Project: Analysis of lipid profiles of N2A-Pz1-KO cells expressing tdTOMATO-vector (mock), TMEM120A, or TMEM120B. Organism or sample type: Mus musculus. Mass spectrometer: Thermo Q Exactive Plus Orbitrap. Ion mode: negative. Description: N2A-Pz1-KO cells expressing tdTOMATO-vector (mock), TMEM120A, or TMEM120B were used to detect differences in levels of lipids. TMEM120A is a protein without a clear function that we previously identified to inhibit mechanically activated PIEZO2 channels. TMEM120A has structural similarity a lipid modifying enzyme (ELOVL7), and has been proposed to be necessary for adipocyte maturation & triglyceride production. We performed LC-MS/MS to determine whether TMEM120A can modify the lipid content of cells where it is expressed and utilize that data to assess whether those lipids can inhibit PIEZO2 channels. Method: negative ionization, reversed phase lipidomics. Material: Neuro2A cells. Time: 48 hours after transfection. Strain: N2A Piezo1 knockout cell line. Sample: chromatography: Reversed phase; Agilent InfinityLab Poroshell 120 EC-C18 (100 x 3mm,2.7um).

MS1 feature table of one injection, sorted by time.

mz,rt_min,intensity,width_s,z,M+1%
297.2434,13.14,1.4e5,25,-,-
1530.1314,13.14,1.4e5,7,-,-
1549.1134,13.14,1.3e5,7,1,98
1270.7639,13.14,1.1e5,7,-,-
762.4959,13.14,9.4e4,13,-,-
453.3948,13.14,9.4e4,18,-,-
834.5863,13.14,9.1e4,11,-,-
1052.5770,13.14,8.0e4,11,-,-
241.1446,13.14,7.9e4,13,-,-
827.5822,13.15,2.2e5,15,1,64
690.4366,13.15,1.9e5,10,-,-
269.2122,13.15,1.3e5,27,-,-
908.5655,13.15,1.1e5,8,-,-
1027.5744,13.15,1.1e5,7,-,-
1227.7516,13.15,1.1e5,6,-,-
1493.0664,13.15,1.1e5,8,-,-
747.5000,13.15,7.3e4,8,-,-
862.5260,13.15,6.6e4,6,-,-
897.5891,13.17,4.1e5,12,-,-
1254.7699,13.17,3.3e5,9,1,66
1191.7730,13.17,3.2e5,9,1,82
878.6594,13.17,2.6e5,7,1,48
906.6073,13.17,2.0e5,8,-,-
768.5589,13.17,1.9e5,12,-,-
899.5939,13.17,1.1e5,4,-,-
1701.1148,13.17,1.0e5,11,-,-
492.8888,13.17,9.0e4,18,-,-
263.0345,13.17,7.9e4,8,-,-
832.5332,13.17,7.8e4,7,-,-
1513.0939,13.17,7.0e4,7,-,-
772.5524,13.18,4.5e5,15,-,-
694.5043,13.18,3.9e5,12,1,45
313.0784,13.18,1.6e5,7,-,-
734.5356,13.18,1.5e5,11,-,-
969.6127,13.18,1.4e5,8,-,-
1678.1213,13.18,1.3e5,11,-,-
204.0359,13.18,8.2e4,6,-,-
797.5544,13.18,7.4e4,11,-,-
835.5708,13.18,7.2e4,8,-,-
700.5022,13.20,5.3e5,17,-,-
1494.0768,13.20,4.1e5,8,1,99
1493.1269,13.20,3.8e5,9,1,96
827.5649,13.20,3.4e5,18,-,-
857.5561,13.20,2.8e5,7,1,49
1491.1131,13.20,2.7e5,7,1,69
795.6490,13.20,1.7e5,9,-,-
544.4497,13.20,1.7e5,10,-,-
1578.0929,13.20,1.7e5,8,-,-
734.4624,13.20,1.2e5,10,-,-
223.0284,13.20,1.0e5,7,-,-
1654.1229,13.20,1.0e5,7,-,-
655.4213,13.20,9.3e4,13,-,-
781.5025,13.20,8.3e4,8,-,-
871.5545,13.20,7.9e4,10,-,-
460.3300,13.21,4.7e5,13,-,-
1544.0844,13.21,2.1e5,17,1,77
892.5327,13.21,1.6e5,9,-,-
1516.0570,13.21,1.4e5,7,1,62
863.5339,13.21,1.1e5,8,-,-
1482.0824,13.21,9.1e4,11,-,-
546.4467,13.21,8.8e4,7,-,-
606.3776,13.21,8.1e4,9,-,-
737.4967,13.22,5.1e5,15,-,-
1677.1152,13.22,1.4e5,11,-,-
479.0245,13.22,9.2e4,7,-,-
901.5836,13.24,5.5e5,13,1,53
571.4693,13.24,3.8e5,23,1,49
788.5166,13.24,1.8e5,9,1,68
816.5684,13.24,1.8e5,14,-,-
1579.0955,13.24,1.6e5,8,-,-
701.5039,13.24,1.4e5,15,-,-
479.3227,13.24,1.3e5,12,-,-
426.3669,13.24,1.1e5,12,-,-
271.2278,13.24,7.1e4,4,-,-
1596.1115,13.25,4.3e5,14,1,47
662.4763,13.25,3.4e5,12,-,-
1542.0720,13.25,2.7e5,16,1,86
853.6039,13.25,2.2e5,19,-,-
250.9761,13.25,2.0e5,82,-,-
773.5553,13.25,1.8e5,18,-,-
832.5728,13.25,1.2e5,15,-,-
893.5361,13.25,1.2e5,8,-,-
486.8977,13.25,1.1e5,37,-,-
1520.1434,13.25,8.7e4,8,-,-
768.5146,13.27,2.6e5,17,1,49
1619.1053,13.27,2.5e5,8,1,83
412.2856,13.27,1.9e5,15,-,-
1507.0958,13.27,1.9e5,9,1,97
716.5084,13.27,1.5e5,3,-,-
723.5383,13.27,1.5e5,9,-,-
717.5263,13.27,1.1e5,7,-,-
810.5089,13.27,6.6e4,7,-,-
788.6027,13.28,4.4e5,13,1,33
515.3891,13.28,4.0e5,18,-,-
425.3636,13.28,3.7e5,13,-,-
794.5407,13.28,3.2e5,17,1,45
1604.1060,13.28,2.6e5,11,1,107
860.5456,13.28,2.2e5,16,-,-
1571.1046,13.28,2.1e5,17,-,-
1014.8137,13.28,1.8e5,12,1,68
